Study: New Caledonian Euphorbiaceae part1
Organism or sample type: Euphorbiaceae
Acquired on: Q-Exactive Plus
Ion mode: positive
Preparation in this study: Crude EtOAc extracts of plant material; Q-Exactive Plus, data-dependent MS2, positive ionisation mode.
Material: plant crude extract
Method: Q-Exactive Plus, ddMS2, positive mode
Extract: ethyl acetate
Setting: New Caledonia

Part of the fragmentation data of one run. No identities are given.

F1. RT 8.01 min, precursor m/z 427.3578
# Product m/z  Rel. Int.
69.0705  0.30
81.0704  0.58
95.0859  1.00
107.0858  0.54
109.1014  0.90
121.1012  0.72
123.1170  0.34
135.1168  0.48
149.1325  0.40
177.1638  0.36

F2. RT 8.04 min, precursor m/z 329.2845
# Product m/z  Rel. Int.
69.0706  0.45
81.0704  0.67
95.0860  1.00
107.0859  0.66
109.1015  0.95
119.0858  0.49
121.1014  0.72
133.1014  0.51
147.1169  0.45
161.1326  0.43

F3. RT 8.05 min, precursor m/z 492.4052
# Product m/z  Rel. Int.
67.0548  0.34
69.0705  0.67
81.0703  1.00
93.0702  0.50
95.0859  0.68
107.0858  0.41
109.1014  0.46
119.0856  0.23
121.1010  0.23
133.1012  0.24

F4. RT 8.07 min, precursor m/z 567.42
# Product m/z  Rel. Int.
93.0703  0.50
105.0703  0.54
107.0859  0.54
119.0858  0.96
121.1014  0.49
133.1013  0.68
145.1012  1.00
157.1012  0.55
159.1169  0.53
171.1168  0.42

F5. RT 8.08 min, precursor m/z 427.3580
# Product m/z  Rel. Int.
69.0705  0.32
81.0704  0.53
95.0860  0.74
107.0858  0.43
109.1015  0.59
121.1013  0.46
135.1169  0.36
149.1326  0.35
409.3464  1.00
427.3577  0.34

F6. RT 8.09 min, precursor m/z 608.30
# Product m/z  Rel. Int.
447.2157  0.04
460.2247  0.13
461.2321  0.19
462.2368  0.08
473.2351  0.05
547.2708  1.00
548.2739  0.66
549.2770  0.07
575.2658  0.04
608.2952  0.37

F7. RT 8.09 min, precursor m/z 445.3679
# Product m/z  Rel. Int.
81.0704  0.40
95.0859  1.00
107.0859  0.41
109.1015  0.62
121.1013  0.43
123.1172  0.35
133.1012  0.45
135.1169  0.31
147.1169  0.31
149.1326  0.36

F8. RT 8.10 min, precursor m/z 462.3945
# Product m/z  Rel. Int.
81.0704  0.47
95.0860  1.00
109.1014  0.67
121.1015  0.45
123.1171  0.54
133.1012  0.53
135.1170  0.42
147.1167  0.49
175.1482  0.47
189.1638  0.65

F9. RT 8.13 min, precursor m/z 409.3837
# Product m/z  Rel. Int.
81.0704  0.54
95.0859  1.00
107.0858  0.32
109.1014  0.79
121.1013  0.42
123.1169  0.39
135.1168  0.32
137.1325  0.55
149.1324  0.27
229.1951  0.26

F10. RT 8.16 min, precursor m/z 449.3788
# Product m/z  Rel. Int.
81.0704  0.99
93.0703  0.75
95.0859  1.00
107.0858  0.76
109.1015  0.60
119.0857  0.56
121.1014  0.70
135.1169  0.53
147.1168  0.53
149.1323  0.64

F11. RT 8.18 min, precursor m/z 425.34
# Product m/z  Rel. Int.
69.0706  0.36
81.0704  0.69
95.0860  1.00
107.0859  0.48
109.1015  0.75
121.1014  0.60
123.1171  0.37
135.1170  0.48
149.1325  0.37
229.1588  0.64

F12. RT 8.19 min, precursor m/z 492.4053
# Product m/z  Rel. Int.
63.9082  0.34
67.0548  0.25
69.0704  0.51
81.0704  1.00
93.0702  0.37
95.0859  0.79
105.0702  0.29
107.0856  0.47
109.1014  0.59
121.1014  0.46

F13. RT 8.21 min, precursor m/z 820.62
# Product m/z  Rel. Int.
193.1211  0.43
245.1526  0.24
261.1840  0.27
413.3043  0.28
551.4100  0.78
552.4138  0.41
619.4749  0.36
787.5880  0.29
788.5891  0.38
820.6187  1.00

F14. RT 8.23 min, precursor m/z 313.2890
# Product m/z  Rel. Int.
81.0704  0.52
95.0860  0.80
109.1015  0.67
121.1013  0.47
123.1170  0.44
161.1324  0.53
175.1482  0.46
229.1951  0.45
231.2108  0.91
313.2892  1.00

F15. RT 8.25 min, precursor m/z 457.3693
# Product m/z  Rel. Int.
81.0706  0.27
95.0862  0.59
109.1017  0.33
121.1016  0.24
123.1172  0.23
137.1328  0.48
175.1485  0.46
243.2113  0.50
411.3633  1.00
439.3583  0.34

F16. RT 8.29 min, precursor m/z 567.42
# Product m/z  Rel. Int.
93.0702  0.55
95.0494  0.61
105.0702  0.54
107.0857  0.57
119.0855  1.00
121.1012  0.59
133.1011  0.69
145.1010  0.99
157.1011  0.61
159.1166  0.52

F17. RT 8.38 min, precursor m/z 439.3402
# Product m/z  Rel. Int.
81.0703  0.06
95.0859  0.15
107.0858  0.07
109.1014  0.10
119.0860  0.05
121.1012  0.07
123.1170  0.05
175.1481  0.04
421.3468  0.05
439.3397  1.00

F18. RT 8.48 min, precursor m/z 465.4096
# Product m/z  Rel. Int.
69.0706  0.44
81.0705  0.91
95.0860  1.00
107.0859  0.62
109.1016  0.81
121.1014  0.69
123.1171  0.40
135.1171  0.49
147.1172  0.40
161.1328  0.44

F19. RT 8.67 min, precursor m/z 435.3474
# Product m/z  Rel. Int.
93.0704  0.19
95.0860  0.05
105.0702  0.06
107.0859  0.40
121.0651  0.12
133.1013  0.48
135.1170  0.18
161.0962  0.49
179.1068  1.00
180.1103  0.07

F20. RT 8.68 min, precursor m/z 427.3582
# Product m/z  Rel. Int.
69.0705  0.45
81.0704  0.52
95.0860  1.00
107.0859  0.51
109.1015  0.91
121.1014  0.70
123.1170  0.53
135.1169  0.45
137.1326  0.43
165.0911  0.59

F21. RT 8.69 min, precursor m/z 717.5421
# Product m/z  Rel. Int.
160.0860  0.11
245.1511  0.91
313.2145  0.27
327.2282  0.11
549.3903  0.12
617.4495  0.11
649.4808  0.06
685.5131  0.14
699.5275  0.10
717.5443  1.00

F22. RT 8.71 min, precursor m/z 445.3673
# Product m/z  Rel. Int.
57.0705  0.55
69.0704  0.73
71.0860  0.38
81.0703  0.46
83.0859  0.59
95.0858  0.43
97.1014  0.45
109.1014  0.30
139.0751  1.00
165.0906  0.31

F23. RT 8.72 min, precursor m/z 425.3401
# Product m/z  Rel. Int.
81.0704  0.10
95.0860  0.37
107.0859  0.10
109.1015  0.32
121.1014  0.12
123.1170  0.12
135.1169  0.14
149.1325  0.14
205.1951  0.19
425.3415  1.00

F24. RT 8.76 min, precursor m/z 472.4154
# Product m/z  Rel. Int.
81.0705  0.42
95.0859  1.00
107.0861  0.49
109.1014  0.74
121.1016  0.44
123.1172  0.19
133.1016  0.20
135.1169  0.18
149.1328  0.33
161.1331  0.21

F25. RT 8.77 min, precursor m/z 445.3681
# Product m/z  Rel. Int.
57.0707  0.71
69.0706  1.00
71.0862  0.59
81.0705  0.58
83.0861  0.76
95.0860  0.56
97.1017  0.51
139.0755  0.87
165.0911  0.75
179.0704  0.60

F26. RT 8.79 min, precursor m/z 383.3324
# Product m/z  Rel. Int.
81.0706  0.15
95.0862  0.21
109.1018  0.14
123.1173  0.08
161.1329  0.08
179.1435  0.21
231.1754  0.08
245.1906  0.33
340.2775  0.14
383.3320  1.00

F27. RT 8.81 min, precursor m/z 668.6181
# Product m/z  Rel. Int.
60.0451  1.00
69.0705  0.16
81.0704  0.29
93.0703  0.16
95.0859  0.32
107.0859  0.18
109.1014  0.17
121.1012  0.16
262.2529  0.54
280.2635  0.32

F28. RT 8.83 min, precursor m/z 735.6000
# Product m/z  Rel. Int.
58.0659  0.08
144.1021  0.17
236.1495  1.00
237.1528  0.14
456.3693  0.18
457.3731  0.08
474.3796  0.30
475.3834  0.14
478.3530  0.06
496.3644  0.11

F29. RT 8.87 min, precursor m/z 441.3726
# Product m/z  Rel. Int.
69.0704  0.37
81.0704  0.43
95.0859  0.87
107.0858  0.50
109.1014  1.00
121.1013  0.59
123.1168  0.41
135.1167  0.51
137.1326  0.38
147.1169  0.35

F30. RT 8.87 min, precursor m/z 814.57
# Product m/z  Rel. Int.
81.0703  0.05
189.0908  0.06
447.2159  0.04
461.2332  0.07
462.2371  0.05
507.2785  0.08
534.2628  0.23
535.2698  1.00
536.2734  0.48
537.2762  0.05
